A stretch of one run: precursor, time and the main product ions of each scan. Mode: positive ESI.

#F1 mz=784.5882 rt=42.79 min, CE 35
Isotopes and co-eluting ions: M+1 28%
m_z = { 387.4123,502.0131,503.3132,504.1281,520.3978,522.3157,552.6528,553.3539,599.4516,607.2686,622.4666,643.4969,690.6654,696.8175,740.7109,743.4356,766.2642,769.2183 };
y = { 0.393,0.115,0.122,0.177,0.086,0.094,0.072,0.255,0.078,0.092,0.184,1.000,0.101,0.093,0.172,0.097,0.269,0.071 };

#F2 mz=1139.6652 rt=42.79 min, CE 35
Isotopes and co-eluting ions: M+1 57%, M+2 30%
m_z = { 1010.4805,1053.5018,1081.5353,1082.6273,1111.6215,1121.5699 };
y = { 0.040,0.032,1.000,0.030,0.029,0.395 };

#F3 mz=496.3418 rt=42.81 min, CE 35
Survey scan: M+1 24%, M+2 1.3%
m_z = { 184.1196,478.3544 };
y = { 0.369,1.000 };

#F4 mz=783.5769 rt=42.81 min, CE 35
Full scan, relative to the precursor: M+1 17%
m_z = { 334.1153,502.3570,503.3766,520.2137,521.4343,554.1335,559.3074,590.3776,611.5408,621.5507,631.5126,642.4100,644.1711,695.4669,724.7587,727.4767,739.5494,765.1829 };
y = { 0.252,0.851,0.945,0.922,0.501,0.285,0.261,0.304,0.340,0.336,0.297,0.219,0.303,0.281,0.302,0.517,0.341,1.000 };

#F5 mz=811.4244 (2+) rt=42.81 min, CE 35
m_z = { 666.2621,667.0368,680.3885,681.3786,722.7901,723.5220,728.2322,736.7889,737.4810,788.5563,793.6511,802.0775,1065.3123,1066.4636,1164.4309,1165.5034,1166.5139,1222.6802 };
y = { 0.122,0.053,0.605,0.037,0.106,0.083,0.065,1.000,0.370,0.229,0.086,0.040,0.046,0.081,0.095,0.199,0.053,0.081 };

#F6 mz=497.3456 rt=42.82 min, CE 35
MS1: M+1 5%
m_z = { 184.0543,185.0588,479.3433 };
y = { 0.315,0.082,1.000 };

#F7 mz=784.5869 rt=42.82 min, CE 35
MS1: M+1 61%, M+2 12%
m_z = { 387.3721,502.3170,503.4027,520.2587,521.4857,522.3228,553.4260,554.2238,609.2073,631.3571,643.3299,643.9807,699.5419,702.4260,705.1282,750.4459,766.3679,767.4322 };
y = { 0.218,0.593,0.245,0.417,0.116,0.234,0.428,0.156,0.111,0.077,1.000,0.221,0.139,0.199,0.076,0.099,0.274,0.125 };

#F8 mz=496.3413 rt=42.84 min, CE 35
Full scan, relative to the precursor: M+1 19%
m_z = { 184.0418,478.3309 };
y = { 0.411,1.000 };

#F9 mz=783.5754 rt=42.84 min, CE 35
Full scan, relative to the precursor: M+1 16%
m_z = { 467.4210,502.5578,503.3750,520.5092,521.5074,591.3405,598.5672,600.4446,624.4892,667.3797,678.3333,685.6893,694.3712,695.4842,700.8787,731.1917,747.4078,765.3906 };
y = { 0.464,0.607,1.000,0.732,0.601,0.506,0.394,0.594,0.356,0.206,0.403,0.252,0.296,0.301,0.259,0.363,0.256,0.741 };

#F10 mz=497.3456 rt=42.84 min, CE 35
m_z = { 184.0680,185.0590,479.3019 };
y = { 0.302,0.086,1.000 };

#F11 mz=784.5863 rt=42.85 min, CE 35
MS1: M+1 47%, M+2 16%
m_z = { 274.3442,316.1337,387.2605,463.5083,502.3940,503.2538,504.5936,520.1384,521.8442,601.3925,643.3987,704.6652,706.7215,730.4424,740.3449,741.7302,743.3809,766.2960 };
y = { 0.148,0.075,0.153,0.090,0.160,0.197,0.299,0.290,0.086,0.167,1.000,0.081,0.098,0.081,0.104,0.124,0.088,0.267 };

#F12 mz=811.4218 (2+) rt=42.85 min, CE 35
m_z = { 666.1397,680.2531,680.9584,722.7641,723.4642,728.1557,736.3478,736.9792,788.4667,793.5770,802.1987,1065.4117,1066.4591,1164.5797,1165.4923,1166.4353,1221.6926,1222.5056 };
y = { 0.116,0.413,0.129,0.102,0.037,0.045,0.123,1.000,0.196,0.084,0.044,0.037,0.071,0.063,0.149,0.056,0.036,0.077 };

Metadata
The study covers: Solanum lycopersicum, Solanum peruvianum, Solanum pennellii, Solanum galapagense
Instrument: LTQ-FT (Thermo Fisher Scientific)
Run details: cultivar: Micro-Tom; organism: Solanum lycopersicum; tissue: fruit
Title: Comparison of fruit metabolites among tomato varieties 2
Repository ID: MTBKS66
